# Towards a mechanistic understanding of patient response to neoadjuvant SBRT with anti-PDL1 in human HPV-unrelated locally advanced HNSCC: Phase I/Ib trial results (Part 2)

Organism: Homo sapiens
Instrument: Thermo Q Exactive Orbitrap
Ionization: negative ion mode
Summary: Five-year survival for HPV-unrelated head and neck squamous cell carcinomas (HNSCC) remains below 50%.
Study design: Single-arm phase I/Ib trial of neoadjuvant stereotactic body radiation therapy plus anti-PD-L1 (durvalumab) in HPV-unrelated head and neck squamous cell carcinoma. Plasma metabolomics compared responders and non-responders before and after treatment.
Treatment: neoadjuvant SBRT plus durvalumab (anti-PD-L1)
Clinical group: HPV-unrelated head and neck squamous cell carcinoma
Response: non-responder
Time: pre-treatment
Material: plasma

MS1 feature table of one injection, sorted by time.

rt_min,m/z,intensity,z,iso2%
0.59,505.987,6.8e4,-,-
0.59,311.020,1.9e5,-,-
0.59,212.065,1.8e5,-,-
0.59,201.979,1.7e5,-,-
0.59,288.026,1.7e5,-,-
0.59,311.037,1.6e5,-,-
0.59,184.985,1.6e5,-,-
0.59,226.974,1.5e5,-,-
0.59,627.112,1.5e5,-,-
0.59,240.036,1.5e5,-,-
0.59,171.019,1.4e5,-,-
0.59,426.022,1.3e5,-,-
0.59,174.979,1.3e5,-,-
0.59,697.013,1.2e5,-,-
0.59,239.034,1.2e5,-,-
0.59,259.013,1.1e5,-,-
0.59,310.012,1.1e5,-,-
0.59,159.968,1.1e5,-,-
0.59,130.040,1.0e5,-,-
0.59,141.066,1.0e5,-,-
0.59,185.513,9.9e4,-,-
0.59,97.966,9.6e4,-,-
0.59,229.082,9.1e4,-,-
0.59,141.981,7.6e4,-,-
0.59,893.150,7.5e4,-,-
0.59,87.029,5.7e4,-,-
0.61,124.014,5.5e4,-,-
0.62,153.868,1.0e5,-,-
0.62,121.039,4.1e4,-,-
0.62,544.037,4.0e4,-,-
0.62,122.023,3.4e4,-,-
0.62,135.894,1.9e5,-,-
0.62,170.832,1.7e5,-,-
0.62,185.056,1.3e5,-,-
0.62,425.081,1.1e5,-,-
0.62,88.987,9.8e4,-,-
0.62,368.059,9.8e4,-,-
0.62,321.966,9.5e4,-,-
0.62,289.995,9.0e4,-,-
0.62,176.980,8.1e4,-,-
0.62,162.964,7.0e4,-,-
0.62,171.040,6.1e4,-,-
0.63,308.098,1.6e5,-,-
0.63,162.838,1.0e5,-,-
0.63,152.045,9.6e4,-,-
0.63,140.045,8.6e4,-,-
0.63,112.039,8.4e4,-,-
0.63,187.876,1.8e5,-,-
0.63,111.019,1.6e5,-,-
0.63,248.863,9.4e4,-,-
0.63,161.011,5.6e4,-,-
0.63,123.019,5.4e4,-,-
0.64,124.990,1.7e5,-,-
0.64,292.828,1.7e5,-,-
0.64,84.008,1.5e5,-,-
0.64,173.103,1.1e5,-,-
0.64,195.810,1.0e5,-,-
0.64,250.860,8.0e4,-,-
0.64,107.024,1.1e5,-,-
0.64,96.008,9.6e4,-,-
0.65,103.951,1.8e5,-,-
0.66,296.953,1.8e5,-,-
0.66,282.958,1.8e5,-,-
0.66,446.981,1.8e5,-,-
0.66,498.956,1.7e5,-,-
0.66,164.956,1.6e5,-,-
0.66,432.965,1.6e5,-,-
0.66,528.946,1.6e5,-,-
0.66,189.040,1.5e5,-,-
0.66,594.975,1.2e5,-,-
0.66,608.991,1.2e5,-,-
0.66,432.927,1.2e5,-,-
0.66,542.961,1.1e5,-,-
0.66,246.961,1.1e5,-,-
0.66,380.953,1.0e5,-,-
0.66,126.002,1.0e5,-,-
0.66,336.947,9.5e4,-,-
0.66,253.809,9.0e4,-,-
0.66,485.023,8.5e4,-,-
0.66,350.924,8.1e4,-,-
0.66,633.035,1.9e5,-,-
0.66,83.012,1.8e5,-,-
0.66,222.061,1.6e5,-,-
0.66,297.036,1.6e5,-,-
0.66,136.050,1.6e5,-,-
0.66,337.054,1.6e5,-,-
0.66,353.009,1.5e5,-,-
0.66,334.050,1.4e5,-,-
0.66,206.010,1.3e5,-,-
0.66,252.046,1.3e5,-,-
0.66,220.118,1.2e5,-,-
0.66,142.011,1.2e5,-,-
0.66,293.049,1.1e5,-,-
0.66,260.975,1.1e5,-,-
0.66,389.068,1.1e5,-,-
0.66,247.043,1.1e5,-,-
0.66,99.044,1.0e5,-,-
0.66,226.056,1.0e5,-,-
0.66,343.062,8.9e4,-,-
0.66,538.020,8.5e4,-,-
0.66,160.060,8.4e4,-,-
0.67,370.078,1.4e5,-,-
0.67,107.034,1.4e5,-,-
0.67,151.060,1.3e5,-,-
0.67,120.011,1.3e5,-,-
0.67,236.065,9.9e4,-,-
0.67,139.000,9.4e4,-,-
0.67,278.062,1.6e5,-,-
0.67,260.023,1.5e5,-,-
0.67,360.065,1.3e5,-,-
0.68,168.029,1.6e5,-,-
0.68,128.070,1.6e5,-,-
0.68,171.076,1.5e5,-,-
0.68,185.081,1.2e5,-,-
0.68,416.053,1.0e5,-,-
0.68,142.050,1.0e5,-,-
0.68,147.065,9.6e4,-,-
0.68,111.007,7.5e4,-,-
0.68,404.997,6.1e4,-,-
0.68,369.982,5.8e4,-,-
0.68,286.997,5.4e4,-,-
0.68,486.006,5.1e4,-,-
0.69,147.044,9.8e4,-,-
0.69,100.932,8.2e4,-,-
0.69,715.038,6.2e4,-,-
0.69,328.078,4.9e4,-,-
0.70,582.980,7.3e4,-,-
0.70,448.940,2.2e4,-,-
0.71,404.958,1.8e5,-,-
0.71,688.965,1.8e5,1,-
0.71,672.992,1.7e5,-,-
0.71,716.997,1.6e5,1,-
0.71,554.949,1.5e5,-,-
0.71,486.961,1.5e5,-,-
0.71,701.023,1.4e5,-,-
0.71,418.974,1.4e5,-,-
0.71,649.009,1.4e5,1,-
0.71,500.977,1.2e5,-,-
0.71,576.973,1.2e5,-,-
0.71,636.952,1.2e5,-,-
0.71,390.943,1.1e5,-,-
0.71,113.980,1.1e5,-,-
0.71,227.101,1.0e5,-,-
0.71,718.955,9.6e4,-,-
0.71,704.939,9.2e4,-,-
0.71,336.971,8.9e4,-,-
0.71,596.933,8.3e4,-,-
0.71,345.983,8.2e4,-,-
0.71,732.971,8.1e4,-,-
0.71,210.962,7.8e4,-,-
0.71,784.984,7.8e4,-,-
0.71,731.012,7.4e4,-,-
0.71,285.086,7.4e4,-,-
0.71,754.994,7.4e4,-,-
0.71,769.010,7.1e4,-,-
0.71,390.982,6.0e4,-,-
0.71,798.999,6.0e4,-,-
0.71,786.941,5.8e4,-,-
0.71,664.983,5.4e4,-,-
0.71,800.958,5.4e4,-,-
0.71,144.972,5.4e4,-,-
0.71,868.944,5.1e4,-,-
0.71,783.026,5.0e4,-,-
0.71,366.937,4.6e4,-,-
0.71,664.920,4.4e4,-,-
0.71,852.971,4.3e4,-,-
0.71,500.915,4.2e4,-,-
0.71,254.944,4.1e4,-,-
0.71,582.918,3.8e4,-,-
0.71,308.940,3.8e4,-,-
0.71,487.001,3.7e4,-,-
0.71,530.943,3.6e4,-,-
0.71,132.056,3.6e4,-,-
0.71,377.091,3.4e4,-,-
0.71,109.985,3.4e4,-,-
0.71,165.013,3.3e4,-,-
0.71,141.063,3.3e4,-,-
0.71,746.987,3.3e4,-,-
0.71,662.963,3.3e4,-,-
0.71,607.965,3.1e4,-,-
0.71,82.002,3.1e4,-,-
0.71,418.912,3.0e4,-,-
0.71,814.972,3.0e4,-,-
0.71,569.968,2.9e4,-,-
0.71,676.978,2.8e4,-,-
0.71,350.945,2.7e4,-,-
0.71,760.939,2.7e4,-,-
0.71,211.008,2.7e4,-,-
0.71,544.920,2.7e4,-,-
0.71,433.016,2.5e4,-,-
0.71,851.012,2.5e4,-,-
0.71,556.948,2.4e4,-,-
0.71,246.960,2.4e4,-,-
0.71,110.023,2.4e4,-,-
0.71,702.981,1.8e5,1,-
0.71,213.085,1.4e5,-,-
0.71,650.968,1.2e5,-,-
0.71,866.986,3.7e4,-,-
0.71,838.955,3.6e4,-,-
0.71,540.974,3.4e4,-,-
0.71,364.960,2.8e4,-,-
0.72,458.969,2.9e4,-,-
0.73,660.934,5.3e4,-,-
0.73,836.997,2.5e4,-,-
0.74,494.969,1.7e5,-,-
0.74,510.943,1.6e5,-,-
0.74,568.964,1.4e5,-,-
0.74,428.940,1.3e5,-,-
0.74,472.946,1.2e5,-,-
0.74,592.947,1.2e5,-,-
0.74,622.936,1.1e5,-,-
0.74,540.933,1.0e5,-,-
0.74,389.988,9.3e4,-,-
0.74,442.002,8.9e4,-,-
0.74,658.976,8.9e4,-,-
0.74,674.950,8.8e4,-,-
0.74,480.954,8.1e4,-,-
0.74,322.955,8.0e4,-,-
0.74,770.969,7.5e4,-,-
0.74,578.931,6.5e4,-,-
0.74,458.930,6.1e4,-,-
0.74,644.961,5.8e4,-,-
0.74,496.928,5.7e4,-,-
0.74,756.953,5.4e4,-,-
0.74,606.007,5.3e4,-,-
0.74,562.957,4.9e4,-,-
0.74,526.918,4.4e4,-,-
0.74,690.924,4.1e4,-,-
0.74,444.951,3.9e4,-,-
0.74,560.978,3.5e4,-,-
0.74,566.944,3.4e4,-,-
0.74,676.908,3.1e4,-,-
0.74,720.914,3.1e4,-,-
0.74,666.942,3.0e4,-,-
0.74,414.925,2.9e4,-,-
0.74,570.922,2.5e4,-,-
0.74,444.914,2.3e4,-,-
0.74,241.091,2.2e4,-,-
0.74,336.930,1.9e4,-,-
0.74,141.065,1.7e4,-,-
0.74,278.950,1.2e5,-,-
0.74,346.937,9.7e4,-,-
0.74,398.951,5.8e4,-,-
0.74,376.927,5.1e4,-,-
0.74,150.066,3.4e4,-,-
0.74,628.965,2.4e4,-,-
0.74,594.905,2.2e4,-,-
0.75,345.015,1.5e5,-,-
0.75,413.003,7.7e4,-,-
0.75,316.948,6.7e4,-,-
0.75,114.988,4.3e4,-,-
0.75,264.934,4.0e4,-,-
0.75,630.922,3.8e4,-,-
0.75,495.006,3.3e4,-,-
0.75,332.922,2.8e4,-,-
0.75,712.926,1.9e4,-,-
0.75,428.976,6.5e4,-,-
0.75,576.951,4.1e4,-,-
0.75,532.947,4.1e4,-,-
0.75,480.990,3.4e4,-,-
0.75,482.949,3.1e4,-,-
0.75,496.964,3.0e4,-,-
0.75,614.949,2.8e4,-,-
0.75,644.938,2.8e4,-,-
0.75,578.909,1.8e4,-,-
0.76,410.987,4.1e4,-,-
0.77,466.975,2.8e4,-,-
0.77,430.935,2.1e4,-,-
0.77,314.969,1.8e5,-,-
0.77,91.029,1.7e5,-,-
0.77,302.969,1.7e5,-,-
0.77,220.965,1.3e5,-,-
0.77,368.940,1.2e5,-,-
0.77,382.956,1.2e5,-,-
0.77,346.974,1.2e5,-,-
0.77,113.988,1.1e5,-,-
0.77,332.958,1.1e5,-,-
0.77,330.943,1.0e5,-,-
0.77,396.972,1.0e5,-,-
0.77,142.995,9.8e4,-,-
0.77,398.987,8.8e4,-,-
0.77,414.961,8.5e4,-,-
0.77,398.930,8.3e4,-,-
0.77,187.097,8.0e4,-,-
0.77,328.984,7.6e4,-,-
0.77,288.953,7.4e4,-,-
0.77,384.972,7.2e4,-,-
0.77,318.942,7.0e4,-,-
0.77,264.971,6.7e4,-,-
0.77,412.946,6.2e4,-,-
0.77,464.959,6.1e4,-,-
0.77,278.986,6.0e4,-,-
0.77,480.933,5.9e4,-,-
0.77,250.955,5.8e4,-,-
0.77,400.946,5.7e4,-,-
0.77,196.983,5.5e4,-,-
0.77,199.069,5.5e4,-,-
0.77,450.944,5.5e4,-,-
0.77,466.917,5.4e4,-,-
0.77,548.920,4.9e4,-,-
0.77,452.902,4.8e4,-,-
0.77,182.031,4.7e4,-,-
0.77,562.936,4.6e4,-,-
0.77,478.975,4.6e4,-,-
0.77,370.956,4.4e4,-,-
0.77,494.949,4.4e4,-,-
0.77,436.928,4.3e4,-,-
0.77,546.962,3.7e4,-,-
0.77,518.931,3.7e4,-,-
0.77,534.905,3.5e4,-,-
0.77,171.001,3.2e4,-,-
0.77,292.940,3.2e4,-,-
0.77,386.930,3.1e4,-,-
0.77,436.964,3.1e4,-,-
0.77,304.927,3.0e4,-,-
0.77,254.926,3.0e4,-,-
0.77,306.955,2.9e4,-,-
0.77,482.891,2.9e4,-,-
0.77,490.936,2.5e4,-,-
0.77,348.932,2.5e4,-,-
0.77,504.952,2.4e4,-,-
0.77,130.956,2.4e4,-,-
0.77,496.907,2.3e4,-,-
0.77,426.961,2.2e4,-,-
0.77,468.933,2.2e4,-,-
0.77,520.925,2.0e4,-,-
0.77,520.889,2.0e4,-,-
0.77,564.894,1.9e4,-,-
0.77,224.952,1.9e4,-,-
0.77,284.916,1.5e4,-,-
0.77,270.900,1.3e4,-,-
0.78,128.979,1.2e5,-,-
0.78,340.946,8.5e4,-,-
0.78,384.914,6.7e4,-,-
0.78,354.925,6.3e4,-,-
0.78,354.961,5.3e4,-,-
0.78,344.958,4.9e4,-,-
0.78,286.974,4.7e4,-,-
0.78,118.929,4.5e4,-,-
0.78,408.933,4.4e4,-,-
0.78,370.935,4.1e4,-,-
0.78,438.923,3.7e4,-,-
0.78,236.939,3.4e4,-,-
0.78,422.949,3.3e4,-,-
0.78,290.924,3.3e4,-,-
0.78,492.894,3.1e4,-,-
0.78,506.910,2.7e4,-,-
0.78,302.948,2.6e4,-,-
0.78,210.936,2.4e4,-,-
0.78,344.896,2.3e4,-,-
0.78,400.888,2.3e4,-,-
0.78,358.911,2.0e4,-,-
0.78,346.917,1.8e4,-,-
0.78,372.893,1.8e4,-,-
0.78,278.923,1.7e4,-,-
0.78,308.914,1.7e4,-,-
0.79,248.939,1.7e5,-,-
0.79,272.958,1.5e5,-,-
0.79,316.927,1.2e5,-,-
0.79,302.911,1.1e5,-,-
0.79,324.914,1.0e5,-,-
0.79,288.932,9.2e4,-,-
0.79,326.930,9.2e4,-,-
0.79,262.955,8.6e4,-,-
0.79,356.920,7.3e4,-,-
0.79,342.904,7.1e4,-,-
0.79,182.967,5.7e4,-,-
0.79,338.930,5.3e4,-,-
0.79,276.908,5.3e4,-,-
0.79,424.907,5.2e4,-,-
0.79,370.899,5.1e4,-,-
0.79,408.876,5.1e4,-,-
0.79,392.902,4.7e4,-,-
0.79,422.891,4.2e4,-,-
0.79,292.882,3.7e4,-,-
0.79,410.891,3.7e4,-,-
0.79,332.901,3.7e4,-,-
0.79,144.953,3.5e4,-,-
0.79,406.917,3.5e4,-,-
0.79,264.914,3.3e4,-,-
0.79,394.917,3.3e4,-,-
0.79,318.885,3.0e4,-,-
0.79,306.898,3.0e4,-,-
0.79,490.878,2.7e4,-,-
0.79,332.875,2.4e4,-,-
0.79,278.903,2.2e4,-,-
0.79,438.886,2.2e4,-,-
0.79,358.878,2.2e4,-,-
0.79,304.907,2.2e4,-,-
0.79,199.097,2.0e4,-,-
0.79,478.878,2.0e4,-,-
0.79,420.933,1.8e4,-,-
0.79,304.940,1.4e4,-,-
0.79,272.901,1.6e5,-,-
0.79,274.916,1.4e5,-,-
0.79,296.919,1.1e5,-,-
0.79,208.920,9.5e4,-,-
0.79,230.947,9.2e4,-,-
0.79,340.888,9.0e4,-,-
0.79,312.893,8.8e4,-,-
